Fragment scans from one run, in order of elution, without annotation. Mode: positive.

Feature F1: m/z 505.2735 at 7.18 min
505.273:100 503.362:1 492.290:1 477.255:7 476.254:14 475.760:2 267.178:1 247.202:1 244.093:2 218.080:1

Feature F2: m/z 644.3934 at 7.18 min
644.393:100 641.420:8 613.375:25 612.369:77 595.364:7 594.355:18 554.326:16 542.326:19 525.324:9 466.276:8

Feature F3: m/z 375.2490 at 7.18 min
375.251:100 353.214:8 315.190:20 313.919:16 309.174:9 308.232:10 299.191:9 297.049:10 249.113:18 185.134:8

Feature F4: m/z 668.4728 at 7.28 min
668.473:100 651.468:6 650.466:14 498.373:13 480.375:6 407.248:10 406.243:52 389.231:5 388.233:13 236.151:8

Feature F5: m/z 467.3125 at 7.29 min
467.311:100 464.301:13 395.291:8 369.294:18 365.930:8 345.222:11 320.184:8 236.148:13 221.138:8 184.071:8

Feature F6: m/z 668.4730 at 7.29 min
668.472:100 666.438:4 651.464:6 650.462:5 498.378:10 480.373:7 407.240:7 406.242:40 388.233:8 236.148:9

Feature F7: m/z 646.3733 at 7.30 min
646.372:100 614.347:8 597.339:8 596.331:10 527.295:14 526.296:32 436.222:14 357.184:15 356.184:44 256.140:7

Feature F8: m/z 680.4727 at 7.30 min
680.469:100 678.441:11 499.381:9 498.376:20 481.376:7 480.363:7 418.246:25 379.245:11 365.189:7 184.072:13

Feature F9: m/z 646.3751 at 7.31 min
646.374:100 614.352:19 597.334:8 596.333:19 544.299:9 527.295:10 526.294:20 436.231:21 357.191:19 356.186:59

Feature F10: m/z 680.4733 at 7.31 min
680.472:100 678.357:12 650.465:7 536.277:7 498.377:13 420.259:9 419.244:8 418.244:35 236.151:11 184.072:14

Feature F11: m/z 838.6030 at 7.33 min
822.602:33 821.622:38 821.592:42 820.597:100 720.509:29 666.471:19 577.517:22 575.504:25 505.387:23 184.072:19

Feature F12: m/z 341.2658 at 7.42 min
341.265:100 266.155:8 258.185:7 257.261:7 250.860:7 240.231:7 222.048:8 217.078:10 195.112:11 188.113:8

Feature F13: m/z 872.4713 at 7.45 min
508.281:7 506.295:7 502.355:5 481.291:6 351.217:9 350.221:18 349.214:100 348.207:11 334.197:5 181.086:6

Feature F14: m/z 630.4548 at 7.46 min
630.452:100 613.452:9 612.443:17 518.259:9 474.378:54 392.226:20 374.233:11 297.239:13 264.093:11 227.170:10

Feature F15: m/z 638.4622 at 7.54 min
638.461:100 580.315:7 498.376:13 495.402:18 480.367:8 477.396:11 476.268:6 376.232:27 334.239:8 333.237:9

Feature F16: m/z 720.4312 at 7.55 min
703.415:21 702.417:50 685.414:47 684.407:91 682.392:12 636.394:16 377.317:18 292.103:61 274.090:100 184.074:19

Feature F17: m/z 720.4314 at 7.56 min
703.427:20 702.413:44 685.407:20 684.409:73 377.317:16 292.102:48 275.094:14 274.091:100 226.068:24 184.076:22

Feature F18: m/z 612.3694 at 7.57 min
612.365:100 610.341:11 609.339:16 581.337:7 580.336:25 563.326:10 562.318:7 492.290:13 474.372:16 333.240:6

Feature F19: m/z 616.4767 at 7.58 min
616.479:100 613.371:15 581.345:5 475.382:11 474.377:55 456.367:10 379.256:7 378.250:30 360.234:6 236.151:12

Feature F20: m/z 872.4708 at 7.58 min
781.542:3 745.375:4 565.326:3 564.331:4 351.212:3 350.219:31 349.215:100 348.209:13 237.135:3 184.073:4

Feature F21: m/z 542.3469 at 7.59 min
542.348:9 418.272:17 366.337:6 341.326:20 340.320:100 284.265:7 283.262:28 259.206:8 241.196:6 178.087:20

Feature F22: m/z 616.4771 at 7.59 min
616.476:100 614.357:14 613.364:8 475.374:6 474.376:53 456.368:8 379.251:5 378.245:32 324.160:8 236.146:15

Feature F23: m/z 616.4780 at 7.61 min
616.478:88 614.382:100 583.362:18 582.357:50 565.348:12 512.314:12 494.306:14 474.377:33 378.247:18 236.151:13

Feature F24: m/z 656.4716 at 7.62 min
656.472:100 654.464:41 653.480:11 475.378:10 474.375:19 472.362:11 456.375:10 418.244:22 261.143:9 236.147:18

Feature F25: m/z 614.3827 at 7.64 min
614.381:100 583.356:16 582.355:41 565.356:7 564.347:16 524.319:12 512.315:13 494.309:11 474.374:7 326.175:7

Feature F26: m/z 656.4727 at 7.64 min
656.474:100 654.487:16 636.483:10 505.280:6 474.383:20 472.357:5 456.367:7 418.244:24 400.234:13 236.153:7

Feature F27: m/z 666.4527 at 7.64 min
666.450:14 663.466:10 607.383:8 589.432:8 580.388:42 579.383:100 565.265:8 564.405:8 474.383:8 184.076:11

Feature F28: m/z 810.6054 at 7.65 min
810.609:29 792.594:77 776.597:19 775.598:42 774.591:63 693.512:33 692.510:42 652.477:42 512.359:17 184.074:100

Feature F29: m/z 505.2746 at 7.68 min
505.274:100 503.408:5 502.410:8 485.398:2 484.399:2 477.256:8 476.252:18 390.224:2 350.180:2 236.146:6

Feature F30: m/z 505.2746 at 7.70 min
505.274:100 503.419:7 502.405:7 489.745:4 484.404:4 478.254:3 477.260:9 476.254:21 475.755:4 249.116:3

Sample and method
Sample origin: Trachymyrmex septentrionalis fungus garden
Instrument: maXis
Sample: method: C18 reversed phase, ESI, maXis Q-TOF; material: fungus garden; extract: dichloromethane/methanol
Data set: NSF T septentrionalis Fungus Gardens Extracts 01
